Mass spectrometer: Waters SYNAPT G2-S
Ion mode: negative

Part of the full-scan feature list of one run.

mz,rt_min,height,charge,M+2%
443.099,5.64,1.1e4,1,-
198.113,5.68,1.1e4,-,-
155.107,5.68,7.0e3,-,-
199.097,5.68,3.5e3,-,-
221.079,5.68,3.2e3,-,-
336.009,5.68,2.5e3,1,-
421.208,5.74,3.9e3,-,-
387.166,5.74,2.8e3,1,-
467.214,5.76,6.4e3,-,-
363.019,5.83,7.7e3,1,8
198.113,5.84,1.8e4,1,-
223.095,5.84,7.9e3,-,-
269.176,5.84,7.0e3,-,-
139.112,5.84,6.1e3,-,-
419.229,5.84,6.0e3,-,-
291.000,5.84,5.5e3,1,11
201.113,5.86,8.6e4,1,-
703.369,5.89,1.3e4,1,8
223.095,5.94,9.9e3,1,-
139.113,5.94,7.4e3,1,-
320.151,5.94,3.6e3,-,-
473.109,5.94,2.5e3,-,-
201.113,5.96,1.2e5,1,1
433.115,5.96,4.3e4,1,-
487.089,5.96,1.2e4,1,-
525.036,5.96,4.0e3,1,12
677.304,5.96,3.5e3,2,-
455.097,5.96,3.2e3,-,-
257.082,5.96,2.9e3,-,-
360.149,5.98,4.6e3,1,11
481.163,5.98,2.9e3,-,-
387.203,5.99,1.9e4,1,-
199.134,5.99,5.9e3,1,-
431.193,5.99,3.9e3,-,-
390.222,5.99,3.2e3,-,-
198.114,6.01,2.9e3,-,-
413.218,6.01,2.4e3,-,-
269.046,6.03,3.0e3,1,-
389.219,6.04,1.4e4,-,-
349.003,6.04,7.7e3,1,5
563.271,6.12,2.7e3,-,-
459.095,6.18,4.7e3,1,-
698.310,6.19,3.2e3,2,-
242.140,6.21,3.2e3,-,-
675.307,6.21,2.9e3,-,-
401.218,6.23,1.1e4,-,-
286.166,6.26,2.5e4,-,-
360.149,6.27,1.1e4,1,8
415.198,6.27,9.2e3,-,-
303.145,6.29,1.0e5,1,-
355.140,6.31,1.2e5,-,-
198.114,6.32,1.3e4,-,-
203.129,6.32,4.1e3,-,-
212.129,6.32,2.8e3,-,-
473.073,6.32,2.4e3,-,-
200.129,6.34,3.6e3,-,-
461.110,6.34,2.8e3,1,-
373.151,6.36,4.2e4,-,-
445.114,6.36,1.5e4,-,-
331.139,6.36,2.8e3,-,-
282.134,6.36,2.7e3,-,-
415.198,6.39,3.6e5,1,-
719.314,6.39,5.7e3,2,-
337.039,6.39,5.4e3,1,-
483.185,6.39,5.4e3,-,-
269.045,6.44,3.6e4,1,-
198.113,6.44,2.1e4,-,-
302.106,6.44,1.7e4,1,-
459.093,6.46,2.2e4,1,-
290.143,6.46,5.5e3,-,-
212.129,6.46,4.6e3,-,-
401.218,6.46,4.1e3,-,-
321.044,6.49,1.4e4,1,-
415.233,6.49,6.4e3,-,-
245.049,6.49,4.5e3,-,-
719.314,6.51,6.0e3,2,-
487.088,6.51,4.2e3,-,-
696.310,6.51,3.9e3,-,-
377.070,6.51,2.5e3,-,-
569.334,6.52,1.8e5,1,4
329.160,6.52,2.0e4,-,-
615.340,6.52,6.8e3,-,-
637.321,6.52,6.6e3,-,-
256.155,6.52,3.7e3,1,-
253.144,6.52,3.2e3,-,-
955.456,6.54,2.9e3,1,-
467.193,6.54,2.7e3,-,-
305.161,6.58,4.2e3,-,-
215.129,6.58,2.8e3,-,-
383.171,6.59,8.6e3,-,-
387.202,6.59,6.9e3,1,-
371.135,6.59,5.7e3,-,-
212.129,6.59,4.3e3,-,-
317.160,6.59,3.2e3,-,-
349.002,6.62,3.0e5,1,4
269.045,6.62,1.3e5,1,1
229.017,6.62,3.7e3,1,6
327.218,6.64,3.5e3,-,-
401.218,6.66,3.8e3,1,-
183.102,6.66,2.6e3,-,-
415.233,6.67,5.4e3,-,-
201.113,6.67,3.3e3,-,-
244.155,6.69,1.7e4,-,-
116.035,6.69,3.7e3,-,-
254.139,6.69,3.3e3,-,-
481.208,6.71,1.1e4,-,-
222.113,6.71,6.5e3,-,-
385.187,6.71,4.9e3,-,-
224.129,6.74,2.4e3,-,-
415.197,6.76,6.4e3,1,-
401.218,6.76,3.0e3,-,-
553.339,6.78,2.2e4,1,7
317.160,6.78,6.3e3,-,-
275.026,6.80,3.8e4,-,-
277.023,6.80,1.1e4,-,-
189.973,6.80,9.4e3,-,-
329.233,6.84,7.4e3,1,-
353.034,6.84,6.0e3,1,-
955.457,6.87,6.5e3,1,17
226.144,6.87,3.4e3,1,-
379.176,6.87,2.8e3,1,-
242.140,6.87,2.6e3,-,-
224.129,6.89,1.5e4,-,-
316.122,6.89,1.2e4,1,6
214.145,6.92,4.1e3,-,-
343.177,7.02,4.8e4,-,-
957.508,7.09,8.4e3,1,-
553.103,7.11,2.7e3,1,14
233.095,7.12,4.0e3,1,-
266.140,7.14,7.1e4,1,-
525.036,7.14,4.8e3,-,-
941.514,7.17,2.3e4,-,-
363.019,7.19,7.7e3,1,-
514.285,7.22,6.4e3,1,10
911.502,7.26,6.6e3,-,-
347.023,7.27,1.1e4,1,5
267.066,7.27,2.6e3,1,-
413.182,7.31,3.2e3,-,-
407.281,7.32,3.3e3,-,-
345.192,7.35,6.8e3,-,-
371.208,7.40,3.2e5,1,-
439.196,7.40,9.0e3,-,-
227.129,7.40,8.6e3,-,-
379.013,7.40,7.1e3,1,5
299.056,7.40,2.6e3,1,-
251.129,7.49,6.9e3,1,-
385.224,7.79,7.6e4,1,-
453.211,7.79,4.2e3,-,-
346.170,7.79,3.6e3,1,-
313.239,7.79,2.5e3,1,-
363.019,7.82,9.1e3,1,7
283.061,7.82,3.5e3,1,-
330.139,7.84,7.3e3,1,6
344.154,8.28,6.3e4,1,5
476.278,8.32,1.0e4,1,-
295.227,8.39,7.1e3,1,-
540.330,8.60,2.9e4,-,-
566.347,8.74,5.2e3,1,-
526.352,8.77,1.9e4,1,-
466.331,8.77,9.6e3,1,-
580.363,8.85,5.5e3,-,-
299.259,8.92,4.0e3,1,-
568.362,9.22,4.7e3,-,-
271.228,9.40,2.5e3,-,-
327.127,9.42,1.0e4,1,-
353.143,9.48,1.0e4,1,-
379.159,9.58,1.3e5,-,-
381.161,9.58,6.4e3,-,-
333.171,9.58,4.9e3,1,-
351.218,9.58,2.7e3,1,-
341.143,9.68,3.9e3,1,-
301.158,9.73,3.8e3,-,-
355.159,9.95,5.4e4,1,5
255.233,9.95,2.5e3,-,-
381.175,10.00,5.7e4,1,-
281.249,10.00,9.2e3,-,-
116.928,10.00,3.5e3,-,-
317.177,10.43,6.1e3,1,3
836.585,10.46,1.3e4,1,16
182.950,10.46,4.3e3,-,-
383.191,10.62,2.1e4,1,7
283.265,10.62,2.8e3,-,-
265.148,10.77,5.3e4,1,3
331.192,10.77,2.5e3,1,-
309.174,11.06,1.5e4,1,-
279.164,11.10,3.3e3,1,6
297.153,11.21,8.2e3,1,6
353.201,11.25,7.7e3,1,8
397.227,11.39,4.2e3,1,5
421.227,11.45,1.2e4,1,6
293.179,11.46,3.3e4,1,3
311.168,11.66,1.6e4,1,6
337.205,11.83,6.0e3,1,-
415.226,11.93,2.8e3,-,-
381.232,12.13,2.8e3,1,-
325.184,12.26,9.9e3,1,8
339.200,12.96,2.9e3,-,-
199.997,13.29,5.9e4,2,-
321.044,13.29,4.0e4,-,-
422.983,13.29,2.4e4,-,-
